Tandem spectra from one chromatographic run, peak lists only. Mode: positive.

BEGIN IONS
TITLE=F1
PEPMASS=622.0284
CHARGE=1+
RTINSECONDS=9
248.9799 10
269.9377 11
289.9435 14
311.9489 11
331.9524 26
333.9505 11
337.1591 8
351.9613 14
352.9451 13
393.9691 46
411.9796 11
413.9784 19
415.9748 22
455.9882 27
475.9930 30
477.9879 52
530.2814 8
540.0027 87
552.4733 7
558.0126 31
592.1307 8
622.0275 100
END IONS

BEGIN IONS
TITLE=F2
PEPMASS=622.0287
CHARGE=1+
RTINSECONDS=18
125.9918 18
269.9399 8
287.9467 12
289.9439 17
331.9524 25
349.9683 7
351.9630 13
353.9563 13
371.9686 10
373.9641 12
393.9696 44
395.9683 11
411.9833 12
413.9792 17
415.9738 14
455.9857 24
475.9910 26
477.9886 40
540.0042 88
558.0140 24
596.9590 8
622.0274 100
END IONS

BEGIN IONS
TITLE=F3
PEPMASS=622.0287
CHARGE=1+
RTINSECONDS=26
96.0203 10
125.9910 9
134.9792 7
168.0013 12
280.7004 7
289.9435 18
290.9258 7
331.9508 30
349.9639 11
351.9598 16
354.9381 9
373.9646 9
393.9685 37
413.9773 21
415.9722 15
455.9876 26
475.9936 28
477.9864 38
540.0051 89
558.0139 25
559.5106 7
622.0266 100
END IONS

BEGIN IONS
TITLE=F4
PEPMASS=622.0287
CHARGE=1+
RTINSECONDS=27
269.9374 11
274.9338 9
289.9419 13
290.9260 11
291.9374 10
329.9580 13
331.9533 27
333.9495 11
351.9571 12
353.9549 12
373.9641 10
391.9749 11
393.9703 39
411.9816 10
413.9764 17
415.9721 20
455.9860 37
475.9927 31
477.9874 42
540.0037 77
558.0134 23
622.0274 100
END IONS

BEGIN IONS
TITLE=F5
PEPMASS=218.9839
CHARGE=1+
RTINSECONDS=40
103.0239 15
122.0237 7
145.0113 6
146.0170 7
147.0500 35
155.8588 7
163.0399 7
165.0604 36
173.0657 22
184.9332 7
185.0471 8
190.9874 7
191.0763 100
195.9738 26
198.9411 14
200.8237 7
213.9853 18
218.9833 48
END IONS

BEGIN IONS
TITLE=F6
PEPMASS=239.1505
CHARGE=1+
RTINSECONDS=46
81.0444 12
100.0751 4
101.0591 4
110.0711 2
111.0551 2
118.0861 8
122.0711 79
123.0790 35
124.0867 32
138.0904 2
139.0977 21
140.0816 5
166.0986 2
180.8944 4
192.1127 6
193.1218 3
204.1133 8
209.1395 29
221.1193 2
221.1406 18
222.1239 7
239.1524 100
END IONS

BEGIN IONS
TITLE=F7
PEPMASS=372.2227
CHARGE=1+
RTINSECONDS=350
117.0549 3
184.1121 14
372.2172 100
END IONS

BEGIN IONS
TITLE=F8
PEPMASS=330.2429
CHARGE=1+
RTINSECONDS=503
329.0378 13
329.0950 10
330.2426 100
END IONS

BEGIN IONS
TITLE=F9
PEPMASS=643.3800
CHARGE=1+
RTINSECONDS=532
642.3746 63
643.3771 100
END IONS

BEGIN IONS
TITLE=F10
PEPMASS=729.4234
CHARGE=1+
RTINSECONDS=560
729.4236 100
END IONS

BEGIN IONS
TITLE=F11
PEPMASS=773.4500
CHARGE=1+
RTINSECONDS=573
773.4498 100
END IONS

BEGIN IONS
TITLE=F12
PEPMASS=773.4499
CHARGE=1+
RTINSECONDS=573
773.4501 100
END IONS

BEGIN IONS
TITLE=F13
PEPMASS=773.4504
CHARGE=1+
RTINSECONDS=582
773.4491 100
END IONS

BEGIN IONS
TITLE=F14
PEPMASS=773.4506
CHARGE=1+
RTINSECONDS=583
104.1074 1
773.4499 100
END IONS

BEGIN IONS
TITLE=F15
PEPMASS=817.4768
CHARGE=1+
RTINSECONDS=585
817.4755 100
END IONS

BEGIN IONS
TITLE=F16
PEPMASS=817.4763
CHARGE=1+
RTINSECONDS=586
817.4758 100
END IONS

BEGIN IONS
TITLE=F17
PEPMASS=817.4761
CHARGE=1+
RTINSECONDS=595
817.4756 100
END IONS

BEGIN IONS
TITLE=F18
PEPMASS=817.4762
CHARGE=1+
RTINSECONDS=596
817.4759 100
END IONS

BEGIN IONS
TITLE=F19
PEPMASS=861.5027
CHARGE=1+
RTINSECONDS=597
861.5013 100
END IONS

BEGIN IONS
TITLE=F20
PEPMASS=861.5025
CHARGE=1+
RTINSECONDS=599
861.5024 100
END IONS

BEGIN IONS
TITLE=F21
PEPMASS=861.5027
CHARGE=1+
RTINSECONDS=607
861.5013 100
END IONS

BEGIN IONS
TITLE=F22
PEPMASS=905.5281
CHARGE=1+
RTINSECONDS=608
905.5276 100
END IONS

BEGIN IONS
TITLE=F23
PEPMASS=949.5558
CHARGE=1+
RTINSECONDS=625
949.5544 100
END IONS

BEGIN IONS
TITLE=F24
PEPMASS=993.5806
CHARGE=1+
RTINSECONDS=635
993.5792 100
END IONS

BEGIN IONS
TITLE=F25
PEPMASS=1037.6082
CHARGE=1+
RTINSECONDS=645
1037.6068 100
END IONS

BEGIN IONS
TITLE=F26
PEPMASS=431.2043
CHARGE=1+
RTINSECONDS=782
285.1240 2
359.2044 1
431.2045 100
END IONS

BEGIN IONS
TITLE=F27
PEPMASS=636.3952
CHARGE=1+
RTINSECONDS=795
82.9695 36
89.1168 34
102.8657 35
104.1069 36
107.0704 39
107.1245 35
117.0546 66
147.0442 69
164.8952 38
170.8977 33
196.0209 56
231.1378 100
236.9312 37
344.0433 36
492.0342 39
END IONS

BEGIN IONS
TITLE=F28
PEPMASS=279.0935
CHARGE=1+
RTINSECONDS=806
219.0569 17
220.0603 2
279.0931 100
END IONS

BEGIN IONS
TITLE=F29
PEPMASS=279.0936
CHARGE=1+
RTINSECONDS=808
219.0570 16
220.0605 2
279.0933 100
END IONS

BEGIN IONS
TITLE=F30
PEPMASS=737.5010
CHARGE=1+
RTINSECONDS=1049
737.5010 100
END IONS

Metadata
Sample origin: Ostreopsis
Acquired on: LTQ Orbitrap Elite
Material: culture supernatant
Extract: PPL solid phase extraction at pH 2
Title: Non-targted LC-MS/MS of Ostreopsis exometabolome from culture PPL extracts and PLTX standard
Accession: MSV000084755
